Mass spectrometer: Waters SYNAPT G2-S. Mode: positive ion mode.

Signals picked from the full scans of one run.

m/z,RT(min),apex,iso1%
138.992,0.95,1.8e2,-
304.892,0.97,2.8e2,-
225.913,0.97,2.6e2,-
228.232,0.97,2.5e2,-
230.957,0.97,2.2e2,-
246.906,0.97,2.1e2,-
927.743,0.99,4.1e2,69
270.914,0.99,3.0e2,-
133.065,0.99,2.3e2,-
275.888,1.00,4.8e2,-
345.210,1.00,4.3e2,-
342.219,1.00,3.1e2,-
190.996,1.00,3.0e2,-
106.964,1.00,2.5e2,-
169.977,1.00,1.8e2,-
286.932,1.02,5.8e2,-
191.941,1.02,4.3e2,-
175.131,1.02,2.9e2,-
232.895,1.02,2.4e2,-
387.922,1.02,2.1e2,-
70.958,1.05,2.9e2,-
261.904,1.05,2.2e2,-
365.107,1.05,1.4e2,-
188.023,1.05,1.3e2,-
192.976,1.05,1.2e2,-
327.199,1.07,2.0e3,-
299.168,1.07,4.2e2,-
298.875,1.07,4.0e2,-
129.953,1.07,3.1e2,-
263.059,1.07,3.0e2,-
266.880,1.07,2.9e2,-
201.090,1.07,2.7e2,-
164.986,1.07,2.6e2,-
97.029,1.07,1.2e2,-
327.253,1.08,8.9e2,-
198.959,1.08,5.6e2,-
170.964,1.08,3.9e2,-
218.929,1.08,2.8e2,-
304.894,1.08,2.1e2,-
286.893,1.08,1.5e2,-
328.890,1.10,3.1e2,-
213.925,1.10,3.0e2,-
371.163,1.10,2.6e2,-
153.478,1.10,2.5e2,-
130.983,1.10,2.5e2,-
140.996,1.10,2.5e2,-
265.905,1.10,2.3e2,-
105.955,1.10,2.3e2,-
375.848,1.10,1.7e2,-
153.034,1.10,1.1e2,-
350.892,1.12,7.5e2,-
255.946,1.12,7.1e2,-
236.908,1.12,3.4e2,-
387.927,1.12,3.3e2,-
118.036,1.12,3.1e2,-
264.900,1.12,2.3e2,-
370.885,1.12,2.3e2,-
357.149,1.12,2.2e2,-
154.981,1.12,2.0e2,-
216.921,1.12,1.9e2,-
213.147,1.13,3.8e2,-
302.902,1.13,3.1e2,-
235.170,1.13,2.5e2,-
191.940,1.13,2.4e2,-
137.988,1.13,2.1e2,-
234.909,1.13,2.0e2,-
206.918,1.15,5.1e2,-
193.979,1.15,3.7e2,-
187.987,1.15,2.8e2,-
183.987,1.15,2.4e2,-
223.909,1.15,2.4e2,-
237.938,1.15,2.1e2,-
142.963,1.17,6.3e2,-
258.950,1.17,4.5e2,-
88.933,1.17,2.9e2,-
212.018,1.17,2.6e2,-
238.896,1.17,1.9e2,-
275.940,1.17,1.8e2,-
331.849,1.17,1.3e2,-
175.969,1.19,5.5e2,-
258.943,1.19,4.5e2,-
131.012,1.19,3.2e2,-
391.284,1.19,2.0e2,-
304.898,1.20,2.8e2,-
212.920,1.20,2.6e2,-
286.890,1.20,2.3e2,-
121.028,1.20,1.7e2,-
154.942,1.22,4.4e2,-
195.958,1.22,3.9e2,-
232.891,1.22,2.7e2,-
204.028,1.22,2.2e2,-
326.931,1.22,2.2e2,-
246.936,1.24,3.4e2,-
259.965,1.24,2.9e2,-
290.078,1.24,2.5e2,-
193.929,1.24,2.5e2,-
286.933,1.25,6.0e2,-
121.040,1.25,2.4e2,-
131.952,1.25,2.2e2,-
135.945,1.25,2.0e2,-
145.931,1.25,1.9e2,-
270.921,1.27,4.2e2,-
300.916,1.27,3.6e2,-
182.903,1.27,3.0e2,-
176.972,1.27,2.9e2,-
240.881,1.27,2.4e2,-
213.969,1.27,2.2e2,-
250.906,1.27,2.0e2,-
265.023,1.27,1.7e2,-
111.985,1.27,1.6e2,-
270.918,1.29,5.6e2,-
325.871,1.29,4.2e2,-
234.944,1.29,3.1e2,-
172.955,1.29,3.0e2,-
237.941,1.29,2.4e2,-
180.975,1.29,1.8e2,-
371.168,1.31,3.8e2,-
235.982,1.31,3.8e2,-
328.891,1.31,2.6e2,-
234.913,1.31,1.9e2,-
195.102,1.31,1.7e2,-
117.959,1.31,1.6e2,-
199.997,1.32,3.1e2,-
331.196,1.32,2.7e2,-
362.887,1.32,2.4e2,-
200.973,1.32,2.1e2,-
150.974,1.32,2.0e2,-
196.972,1.32,1.7e2,-
213.925,1.34,3.4e2,-
302.900,1.34,3.2e2,-
106.964,1.34,2.5e2,-
165.008,1.34,2.4e2,-
129.019,1.34,2.3e2,-
235.170,1.34,2.3e2,-
348.896,1.34,2.2e2,-
191.144,1.34,2.0e2,-
297.877,1.34,2.0e2,-
187.988,1.34,1.3e2,-
231.895,1.36,3.3e2,-
927.751,1.36,2.7e2,-
123.964,1.36,2.6e2,-
172.154,1.36,2.2e2,-
269.919,1.36,2.1e2,-
254.918,1.39,2.6e2,-
168.014,1.39,2.6e2,-
234.933,1.39,2.1e2,-
140.953,1.39,1.9e2,-
134.943,1.40,1.0e3,-
298.879,1.40,4.5e2,-
258.947,1.40,4.1e2,-
127.981,1.40,3.9e2,-
412.862,1.40,3.6e2,-
194.117,1.40,1.8e2,-
332.893,1.40,1.6e2,-
152.953,1.42,7.5e2,-
203.054,1.42,3.2e2,-
222.962,1.42,2.9e2,-
371.164,1.42,2.8e2,-
219.936,1.42,2.2e2,-
138.990,1.42,1.8e2,-
259.965,1.42,1.7e2,-
132.977,1.42,1.6e2,-
255.895,1.42,1.5e2,-
350.893,1.44,1.0e3,-
318.905,1.44,4.0e2,-
111.024,1.44,3.8e2,-
237.883,1.44,3.1e2,-
206.920,1.44,3.1e2,-
342.218,1.44,2.6e2,-
394.856,1.44,2.3e2,-
224.957,1.44,2.3e2,-
230.958,1.44,2.1e2,-
98.513,1.44,2.0e2,-
428.836,1.44,1.8e2,-
140.963,1.45,3.6e2,-
424.898,1.45,2.3e2,-
289.926,1.45,2.2e2,-
60.987,1.45,2.2e2,-
414.889,1.45,1.8e2,-
164.130,1.45,1.4e2,-
313.183,1.47,1.5e3,-
370.881,1.47,2.9e2,-
548.838,1.47,2.3e2,-
236.923,1.47,2.2e2,-
111.986,1.47,1.9e2,-
347.817,1.47,1.8e2,-
145.992,1.47,1.7e2,-
190.988,1.47,1.2e2,-
177.950,1.49,4.0e2,-
129.952,1.49,3.4e2,-
274.917,1.49,2.4e2,-
362.872,1.49,2.2e2,-
328.258,1.51,2.6e2,-
142.957,1.51,2.5e2,-
152.981,1.51,1.8e2,-
201.089,1.51,1.8e2,-
314.879,1.51,1.6e2,-
396.882,1.52,4.7e2,-
147.991,1.52,3.4e2,-
112.007,1.52,2.7e2,-
